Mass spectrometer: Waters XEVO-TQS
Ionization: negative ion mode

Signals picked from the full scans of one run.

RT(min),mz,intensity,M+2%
0.20,255.157,1.3e6,-
0.27,190.739,2.2e6,-
0.27,97.114,1.2e6,-
0.31,190.995,2.7e6,-
0.31,190.867,2.6e6,-
0.31,190.803,2.4e6,-
0.31,190.611,2.0e6,-
0.31,218.914,2.0e6,-
0.31,297.162,2.0e6,-
0.31,296.777,1.8e6,-
0.31,191.315,1.7e6,-
0.31,297.098,1.5e6,-
0.31,296.713,9.4e5,-
0.31,310.608,7.8e5,-
0.34,60.546,1.0e6,-
0.37,255.477,7.5e5,-
0.44,272.638,1.3e6,-
0.44,60.738,1.2e6,-
0.48,339.037,6.5e5,-
0.51,195.349,1.7e6,-
0.51,117.287,1.3e6,-
0.51,147.322,6.9e5,-
0.51,272.958,5.0e5,-
0.54,194.709,4.2e6,-
0.54,116.583,1.4e6,-
0.58,194.837,3.6e6,-
0.58,190.675,8.6e5,-
0.58,273.150,7.5e5,-
0.61,283.331,9.3e5,-
0.68,195.157,4.0e6,-
0.68,96.922,1.3e6,-
0.68,195.413,1.1e6,-
0.68,790.522,6.1e5,-
0.71,195.477,1.1e6,-
0.71,254.773,8.6e5,-
0.71,282.883,8.2e5,-
0.75,195.029,3.5e6,-
0.75,272.958,8.0e5,-
0.78,95.193,2.7e6,-
0.78,116.519,1.6e6,-
0.82,195.093,4.1e6,-
0.82,195.862,1.4e6,-
0.82,255.349,1.2e6,-
0.82,233.066,9.9e5,-
0.82,310.672,9.7e5,-
0.82,339.421,8.3e5,-
0.82,61.122,6.5e5,-
0.85,61.635,2.4e6,-
0.85,190.739,9.0e5,-
0.85,168.838,8.4e5,-
0.88,195.221,3.0e6,-
0.88,96.794,1.1e6,-
0.88,96.666,6.8e5,-
0.92,339.037,1.1e6,-
0.92,146.489,1.1e6,-
0.95,339.165,1.3e6,-
0.95,61.186,1.2e6,-
0.95,190.547,9.2e5,-
0.95,190.995,9.0e5,-
0.99,194.453,2.3e6,-
0.99,190.803,1.7e6,-
0.99,116.455,1.2e6,-
0.99,810.303,1.0e6,-
0.99,173.193,8.9e5,-
0.99,232.938,7.5e5,-
1.02,338.781,1.1e6,-
1.02,282.947,7.0e5,-
1.02,168.518,6.6e5,-
1.05,194.389,1.9e6,-
1.09,116.967,1.8e6,-
1.09,95.321,9.7e5,-
1.09,283.459,9.6e5,-
1.09,555.185,5.3e5,-
1.12,116.711,2.1e6,-
1.12,191.123,1.8e6,-
1.12,233.130,1.0e6,-
1.16,147.194,1.9e6,-
1.16,116.839,1.7e6,-
1.16,168.902,1.2e6,-
1.19,255.349,8.6e5,-
1.22,194.645,3.4e6,-
1.22,146.873,2.4e6,-
1.22,283.523,9.8e5,-
1.22,173.257,5.2e5,-
1.26,117.223,1.7e6,-
1.26,339.229,1.6e6,-
1.26,195.990,1.0e6,-
1.29,60.610,1.1e6,-
1.29,540.588,5.2e5,-
1.36,194.837,2.8e6,-
1.36,116.775,2.0e6,-
1.36,60.674,1.8e6,-
1.36,255.413,1.7e6,-
1.36,310.672,1.5e6,-
1.36,218.914,1.3e6,-
1.43,272.702,1.1e6,-
1.46,60.994,1.6e6,-
1.46,195.285,1.6e6,-
1.46,311.056,1.5e6,-
1.46,191.123,9.9e5,-
1.50,116.583,1.5e6,-
1.50,283.331,1.2e6,-
1.50,173.065,9.6e5,-
1.50,283.459,9.6e5,-
1.50,147.322,9.0e5,-
1.53,117.223,1.2e6,-
1.53,212.831,1.0e6,-
1.53,228.583,9.5e5,-
1.56,61.251,1.8e6,-
1.56,229.480,1.1e6,-
1.56,313.041,9.0e5,-
1.56,272.766,7.8e5,-
1.56,97.050,6.7e5,-
1.60,94.617,1.7e6,-
1.60,283.203,1.3e6,-
1.60,228.967,1.3e6,-
1.60,229.160,1.0e6,-
1.63,228.455,2.8e6,-
1.63,147.642,2.1e6,-
1.63,148.090,1.9e6,-
1.63,219.298,1.3e6,-
1.63,296.970,1.3e6,-
1.63,254.837,1.3e6,-
1.63,147.514,1.1e6,-
1.63,191.187,1.1e6,-
1.63,172.873,1.0e6,-
1.63,219.170,9.4e5,-
1.63,190.547,8.9e5,-
1.63,338.653,8.6e5,-
1.63,273.086,6.7e5,-
1.67,147.962,2.6e6,-
1.67,339.101,1.6e6,-
1.67,255.349,1.5e6,-
1.67,190.995,1.1e6,-
1.70,227.559,7.4e6,-
1.70,228.135,6.8e6,-
1.70,227.431,3.1e6,-
1.70,147.770,2.5e6,-
1.70,229.544,2.4e6,-
1.70,148.218,2.4e6,-
1.70,147.898,2.2e6,-
1.70,229.736,1.9e6,-
1.70,230.120,1.9e6,-
1.70,324.695,1.6e6,-
1.70,229.672,1.4e6,-
1.70,60.738,1.3e6,-
1.70,230.248,1.2e6,-
1.73,227.623,7.5e6,-
1.73,228.199,7.5e6,-
1.73,228.071,7.5e6,-
1.73,228.007,7.1e6,-
1.73,227.751,7.0e6,-
1.73,227.943,6.4e6,-
1.73,227.815,6.1e6,-
1.73,227.495,5.2e6,-
1.73,228.519,1.9e6,-
1.73,60.866,1.6e6,-
1.73,228.711,1.5e6,-
1.73,229.096,1.3e6,-
1.73,61.315,8.9e5,-
1.77,227.879,7.9e6,-
1.77,227.687,7.3e6,-
1.77,228.263,6.5e6,-
1.77,228.327,5.0e6,-
1.77,228.391,3.4e6,-
1.77,148.154,2.3e6,-
1.77,148.282,2.2e6,-
1.77,229.992,1.7e6,-
1.77,229.800,1.5e6,-
1.77,229.032,1.3e6,-
1.77,310.672,1.2e6,-
1.77,169.415,1.0e6,-
1.77,147.578,1.0e6,-
1.77,230.376,1.0e6,-
1.77,255.413,9.7e5,-
1.77,228.775,9.5e5,-
1.77,227.367,9.3e5,-
1.80,148.026,2.0e6,-
1.80,229.864,1.5e6,-
1.80,228.647,1.4e6,-
1.80,255.221,1.3e6,-
1.80,95.257,1.3e6,-
1.80,229.608,1.1e6,-
1.80,296.906,9.7e5,-
1.84,147.706,1.9e6,-
1.84,61.058,1.7e6,-
1.84,255.157,1.3e6,-
1.84,268.860,1.1e6,-
1.87,325.527,1.5e6,-
1.87,339.293,1.4e6,-
1.87,283.075,1.2e6,-
1.87,283.011,1.0e6,-
1.90,296.970,1.6e6,-
1.90,61.186,1.1e6,-
1.90,272.574,7.5e5,-
1.94,324.630,1.4e6,-
1.94,230.056,1.3e6,-
1.94,191.059,8.9e5,-
1.97,169.094,3.0e6,-
1.97,310.736,1.6e6,-
1.97,212.959,1.5e6,-
1.97,206.812,1.4e6,-
1.97,339.037,1.1e6,-
1.97,255.605,8.1e5,-
2.01,325.399,3.1e6,-
2.01,169.222,3.1e6,-
2.01,207.132,3.1e6,-
2.01,311.248,2.5e6,-
2.01,310.800,1.6e6,-
2.01,255.477,1.4e6,-
2.01,212.639,1.1e6,-
2.04,168.710,3.6e6,-
2.04,168.966,3.2e6,-
2.04,206.940,2.7e6,-
2.04,207.068,2.3e6,-
2.04,255.541,2.2e6,-
2.04,206.748,1.5e6,-
2.04,206.555,1.3e6,-
2.04,190.867,7.5e5,-
2.07,213.023,2.2e6,-
2.07,206.684,1.9e6,-
2.07,147.834,1.5e6,-
2.07,339.165,1.4e6,-
2.07,212.703,1.4e6,-
2.07,338.973,1.4e6,-
2.07,283.203,1.3e6,-
2.07,297.162,1.0e6,-
2.11,168.838,3.1e6,-
2.11,169.158,3.0e6,-
2.11,212.895,2.0e6,-
2.11,168.454,1.9e6,-
2.11,207.196,1.5e6,-
2.11,212.831,1.4e6,-
2.11,116.775,1.3e6,-
2.11,173.129,9.3e5,-
2.14,168.902,3.1e6,-
2.14,325.271,2.2e6,-
2.14,339.421,1.9e6,-
2.14,168.518,1.7e6,-
2.14,172.680,1.2e6,-
2.14,191.123,8.2e5,-
2.18,94.873,2.8e6,-
2.18,94.553,2.1e6,-
2.18,212.767,1.4e6,-
2.18,61.122,1.3e6,-
2.18,147.386,1.0e6,-
2.21,168.774,3.8e6,-
2.21,310.928,2.3e6,-
2.21,135.923,1.7e6,-
2.21,310.992,1.3e6,-
2.21,213.087,1.1e6,-
2.24,168.646,2.5e6,-
2.24,233.130,2.1e6,-
2.24,310.864,2.0e6,-
2.24,254.901,1.8e6,-
2.24,255.349,7.8e5,-
2.28,711.011,7.3e5,-
2.31,169.030,3.0e6,-
2.31,325.463,2.1e6,-
2.31,169.351,1.7e6,-
2.31,194.581,1.7e6,-
2.31,311.440,1.6e6,-
2.31,233.002,9.6e5,-
2.34,136.051,9.8e5,-
2.38,514.339,7.6e6,-
2.38,514.467,6.7e6,-
2.38,325.207,2.0e6,-
2.38,310.800,1.5e6,-
2.41,311.312,2.1e6,-
2.45,255.285,1.4e6,-
2.45,172.616,1.4e6,-
2.45,219.234,1.3e6,-
2.45,310.736,1.1e6,-
2.48,96.602,9.1e5,-
2.51,61.763,4.7e6,-
2.51,362.727,1.3e6,-
2.51,233.066,1.0e6,-
2.55,136.115,1.2e6,-
2.55,127.021,1.1e6,-
2.55,255.477,1.1e6,-
2.55,148.154,9.5e5,-
2.58,213.151,2.6e6,-
2.58,94.681,2.0e6,-
2.58,172.680,1.5e6,-
2.58,213.023,1.0e6,-
2.62,325.527,1.9e6,-
2.62,194.645,1.3e6,-
2.65,146.745,3.5e6,-
2.65,146.617,3.3e6,-
2.65,173.001,1.8e6,-
2.65,60.930,1.1e6,-
2.65,148.026,1.1e6,-
2.68,218.914,1.7e6,-
2.68,190.995,1.1e6,-
2.68,172.937,9.3e5,-
2.72,325.079,2.7e6,-
2.72,218.658,1.5e6,-
2.72,197.014,1.2e6,-
2.72,272.830,1.1e6,-
2.72,212.767,1.0e6,-
2.75,311.440,1.7e6,-
2.75,339.037,1.2e6,-
2.75,212.639,9.5e5,-
2.75,146.425,9.3e5,-
2.79,219.298,1.8e6,-
2.79,254.837,1.1e6,-
2.79,255.221,1.1e6,-
2.82,311.120,1.8e6,-
2.82,212.959,1.5e6,-
2.82,218.978,1.5e6,-
2.82,172.873,1.5e6,-
2.82,311.376,1.2e6,-
2.82,753.391,1.0e6,-
2.82,283.203,9.1e5,-
2.85,147.322,2.4e6,-
2.85,311.184,1.8e6,-
2.85,310.864,1.5e6,-
2.85,195.157,1.3e6,-
2.85,218.722,1.2e6,-
2.85,219.042,1.1e6,-
2.85,829.061,1.1e6,-
2.85,126.765,1.0e6,-
2.85,218.850,1.0e6,-
2.85,255.093,9.3e5,-
2.89,227.879,4.1e6,-
2.89,219.362,1.2e6,-
2.92,227.815,2.7e6,-
2.92,135.987,1.5e6,-
2.92,136.115,1.5e6,-
2.92,172.745,1.4e6,-
2.96,254.773,1.3e6,-
2.96,194.517,7.1e5,-
2.99,60.866,1.5e6,-
3.02,218.786,1.8e6,-
3.02,135.859,1.2e6,-
3.02,255.413,1.2e6,-
3.02,254.901,8.9e5,-
3.06,194.965,2.5e6,-
3.06,324.951,2.3e6,-
3.06,296.649,1.1e6,-
3.06,195.221,8.8e5,-
3.06,228.903,8.5e5,-
3.06,241.134,8.3e5,-
3.09,255.029,1.8e6,-
3.09,746.669,9.4e5,-
3.09,213.279,9.1e5,-
3.09,311.248,8.0e5,-
3.13,255.157,3.2e6,-
3.13,61.186,2.1e6,-
3.13,195.093,1.6e6,-
3.13,228.455,1.4e6,-
3.13,339.101,1.3e6,-
3.13,172.680,1.2e6,-
3.16,194.645,1.6e6,-
3.16,213.215,1.4e6,-
3.16,219.106,1.4e6,-
3.16,235.115,7.2e5,-
3.19,61.058,1.7e6,-
3.19,194.901,1.6e6,-
3.19,310.736,1.0e6,-
3.23,297.098,1.6e6,-
3.26,296.906,1.7e6,-
3.26,135.859,1.4e6,-
3.30,310.992,2.3e6,-
3.33,228.391,2.2e6,-
3.33,194.581,1.6e6,-
3.33,219.234,1.4e6,-
3.33,228.967,1.1e6,-
3.33,296.777,1.1e6,-
3.33,514.851,9.3e5,-
3.36,255.477,1.5e6,-
3.36,194.773,1.5e6,-
3.40,770.484,1.7e6,-
3.40,60.610,1.2e6,-
3.43,135.795,1.9e6,-
3.43,325.591,1.5e6,-
3.43,94.553,1.4e6,-
3.47,61.443,1.8e6,-
3.47,213.279,1.2e6,-
3.47,310.672,1.1e6,-
3.50,95.321,2.1e6,-
3.50,60.930,1.9e6,-
3.50,60.802,1.7e6,-
3.50,255.349,1.7e6,-
3.50,135.667,1.5e6,-
3.50,127.021,1.3e6,-
3.50,283.267,1.3e6,-
3.53,325.399,2.1e6,-
3.53,95.129,1.9e6,-
3.57,324.630,2.2e6,-
3.57,233.002,1.0e6,-
3.57,173.065,7.2e5,-
3.60,310.928,1.6e6,-
3.60,311.312,1.5e6,-
3.60,191.187,1.3e6,-
3.64,147.194,3.8e6,-
3.64,172.745,1.5e6,-
3.64,60.738,1.1e6,-
3.64,283.139,1.1e6,-
3.64,136.051,9.9e5,-
